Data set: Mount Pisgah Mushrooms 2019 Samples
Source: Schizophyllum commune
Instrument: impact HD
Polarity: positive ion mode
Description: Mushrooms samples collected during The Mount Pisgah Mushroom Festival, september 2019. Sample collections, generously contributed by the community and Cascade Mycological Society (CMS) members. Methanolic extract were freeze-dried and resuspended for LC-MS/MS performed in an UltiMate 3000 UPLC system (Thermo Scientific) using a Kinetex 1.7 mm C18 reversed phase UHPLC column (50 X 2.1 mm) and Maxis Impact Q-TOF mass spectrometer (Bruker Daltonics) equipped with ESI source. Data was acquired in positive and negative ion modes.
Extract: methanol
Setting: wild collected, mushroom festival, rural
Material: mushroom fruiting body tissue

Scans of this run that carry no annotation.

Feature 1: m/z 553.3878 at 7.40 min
162.887 5, 162.976 7, 263.184 10
282.269 6, 289.156 5, 313.169 88
314.176 14, 373.085 5, 550.622 70
551.353 100, 551.635 33, 553.390 34

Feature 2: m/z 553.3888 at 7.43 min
123.018 7, 162.027 6, 184.872 5
184.960 9, 263.192 5, 313.171 98
314.174 24, 409.038 7, 465.243 5
550.628 44, 551.285 6, 551.353 100
551.628 30, 553.383 50

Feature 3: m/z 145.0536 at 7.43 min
62.895 7, 77.009 5, 95.026 7
119.025 5, 128.026 100, 129.025 19
130.015 5, 131.939 14, 145.055 18

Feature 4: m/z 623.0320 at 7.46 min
125.967 4, 289.931 7, 291.929 5
329.948 4, 331.944 7, 351.952 9
353.946 4, 393.965 21, 395.966 5
413.971 13, 415.964 15, 455.985 19
457.979 4, 475.991 15, 477.984 34
478.987 4, 495.995 4, 540.004 92
541.009 10, 558.017 29, 559.017 4
623.032 100

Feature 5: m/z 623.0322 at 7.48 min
248.965 5, 274.919 7, 329.951 5
331.941 11, 351.956 6, 353.948 6
373.957 4, 391.967 4, 393.966 21
395.957 5, 413.970 13, 415.969 12
455.984 22, 457.980 7, 475.992 21
477.986 31, 478.983 4, 540.005 99
541.007 7, 558.014 25, 602.025 4
623.031 100

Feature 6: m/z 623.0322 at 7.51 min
289.932 9, 291.927 4, 309.935 4
331.945 9, 351.946 7, 353.945 6
371.959 4, 393.963 18, 413.970 10
415.967 14, 455.982 13, 457.980 8
475.988 18, 477.986 37, 540.005 78
541.011 10, 558.014 28, 620.449 4
623.031 100

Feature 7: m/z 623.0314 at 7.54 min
125.970 5, 289.935 5, 290.916 5
309.941 4, 331.944 9, 351.950 5
353.948 5, 393.964 26, 395.965 4
413.974 11, 415.968 12, 455.981 21
457.982 5, 475.990 17, 477.984 33
540.005 94, 541.006 9, 558.014 27
620.443 6, 623.031 100

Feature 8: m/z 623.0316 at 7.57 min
125.967 6, 289.933 4, 331.942 7
351.944 5, 353.944 5, 393.963 15
413.969 9, 415.967 10, 455.981 15
457.974 7, 475.989 13, 477.987 22
478.994 6, 540.004 80, 541.010 11
558.017 28, 623.033 100

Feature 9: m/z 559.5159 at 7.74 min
80.920 5, 146.895 5, 176.048 4
181.064 5, 184.870 4, 184.960 5
209.062 5, 233.098 3, 253.126 4
282.269 4, 557.442 18, 559.514 100

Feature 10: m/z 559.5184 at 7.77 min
176.046 15, 184.877 4, 184.962 8
191.009 4, 192.995 3, 205.054 4
386.885 3, 557.436 11, 559.518 100

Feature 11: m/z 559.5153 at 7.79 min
86.068 6, 162.031 4, 176.055 4
179.084 4, 184.960 7, 197.061 4
264.252 4, 285.114 6, 321.161 4
323.139 4, 557.434 18, 557.488 4
559.514 100

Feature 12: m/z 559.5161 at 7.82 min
90.949 5, 162.028 4, 176.045 8
184.958 7, 190.026 6, 193.066 5
557.441 16, 557.505 4, 559.516 100

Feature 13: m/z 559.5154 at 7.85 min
121.038 4, 176.047 5, 184.873 5
184.963 4, 369.173 5, 557.437 22
557.488 5, 559.515 100

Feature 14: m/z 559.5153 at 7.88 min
176.050 6, 195.084 3, 283.104 4
557.438 20, 559.516 100

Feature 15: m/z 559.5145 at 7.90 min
86.067 4, 176.046 5, 184.867 5
184.960 10, 295.143 3, 557.339 5
557.442 18, 557.517 4, 559.516 100

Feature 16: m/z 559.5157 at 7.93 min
80.919 4, 133.996 6, 181.066 4
184.960 9, 195.062 3, 204.043 4
237.097 4, 295.988 3, 339.180 3
346.867 4, 557.434 15, 559.516 100

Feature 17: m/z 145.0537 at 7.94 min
62.899 26, 64.895 9, 91.029 5
101.011 6, 103.931 9, 121.942 15
128.025 100, 129.026 15, 130.019 6
131.938 10, 145.053 20

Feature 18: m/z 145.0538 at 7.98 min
62.897 14, 77.008 6, 91.026 7
98.070 5, 101.014 9, 103.927 7
118.036 5, 119.019 5, 121.941 14
128.025 100, 129.022 20, 145.054 25

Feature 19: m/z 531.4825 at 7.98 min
137.034 3, 184.871 5, 184.962 9
202.853 3, 219.048 3, 279.111 3
307.099 3, 363.783 3, 443.342 3
529.369 7, 531.484 100

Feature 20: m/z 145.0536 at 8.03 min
62.898 9, 84.050 5, 103.928 8
121.941 18, 128.026 100, 129.027 23
130.017 8, 131.939 15, 133.936 5
145.054 28

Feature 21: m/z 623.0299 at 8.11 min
133.996 7, 162.026 9, 184.961 21
289.932 14, 291.926 11, 329.948 8
331.947 12, 349.954 7, 351.953 7
393.960 16, 413.971 16, 414.953 6
415.964 17, 455.982 18, 475.985 19
477.985 44, 540.004 100, 541.004 8
558.013 36, 619.438 14, 621.416 11
623.032 94

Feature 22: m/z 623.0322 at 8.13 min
80.918 7, 133.997 9, 162.028 7
184.960 7, 269.924 8, 289.933 7
291.924 8, 331.944 11, 333.949 6
351.952 10, 353.946 7, 393.962 15
413.972 14, 415.969 15, 455.982 10
457.973 9, 475.994 28, 477.985 54
540.003 82, 540.999 11, 558.016 26
623.033 100

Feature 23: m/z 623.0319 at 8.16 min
176.045 8, 184.962 10, 269.926 6
289.930 7, 291.922 5, 331.947 10
333.935 5, 351.952 12, 393.965 15
395.954 7, 413.971 12, 415.966 11
416.949 6, 455.981 14, 457.981 7
475.990 14, 477.990 26, 540.003 71
541.009 9, 558.021 26, 619.440 5
623.034 100

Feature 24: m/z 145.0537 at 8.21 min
62.898 17, 64.896 16, 103.929 7
121.942 24, 128.025 100, 129.025 33
130.026 5, 131.939 12, 133.939 7
145.054 40

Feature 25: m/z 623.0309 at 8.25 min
162.033 9, 176.045 10, 184.961 7
290.917 6, 291.928 7, 331.946 7
351.952 6, 352.935 6, 371.960 6
391.984 7, 393.964 19, 413.970 13
415.967 15, 455.980 16, 475.989 21
477.982 30, 540.006 87, 541.005 8
558.014 33, 559.024 6, 621.428 13
623.031 100

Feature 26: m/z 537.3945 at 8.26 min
105.043 10, 123.017 5, 162.033 5
176.045 10, 184.963 26, 193.005 6
218.060 5, 234.058 5, 242.920 5
281.284 6, 282.265 37, 299.292 6
341.193 8, 342.198 5, 363.784 5
497.273 5, 499.275 6, 535.306 5
537.392 100

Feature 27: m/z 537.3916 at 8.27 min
162.029 5, 176.013 3, 176.047 8
184.961 8, 242.918 3, 282.267 23
283.271 5, 311.288 4, 321.116 2
329.134 2, 338.048 2, 341.195 4
381.790 4, 426.798 4, 535.333 5
537.391 100

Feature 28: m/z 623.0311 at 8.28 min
162.026 10, 164.994 5, 176.045 7
184.958 8, 191.008 6, 291.924 6
351.952 6, 393.964 18, 413.968 7
415.972 8, 455.982 17, 457.963 6
475.987 8, 477.986 38, 478.985 5
540.004 100, 541.004 12, 558.013 36
559.009 5, 619.452 10, 620.439 7
623.030 87

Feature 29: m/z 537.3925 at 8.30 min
122.073 2, 133.999 2, 162.030 5
176.045 4, 184.962 6, 207.087 2
236.978 2, 245.101 2, 256.248 2
272.086 2, 281.279 4, 282.264 11
283.257 2, 299.295 2, 341.196 3
369.198 2, 370.208 2, 381.789 2
534.330 3, 535.142 2, 535.325 2
537.393 100

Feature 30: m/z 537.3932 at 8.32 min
162.029 1, 176.047 3, 184.870 1
184.960 3, 215.931 1, 242.930 2
282.266 10, 283.269 2, 295.137 2
299.294 2, 309.096 1, 341.193 1
369.197 3, 370.198 1, 419.318 1
499.271 1, 535.313 2, 535.367 1
535.405 1, 537.392 100
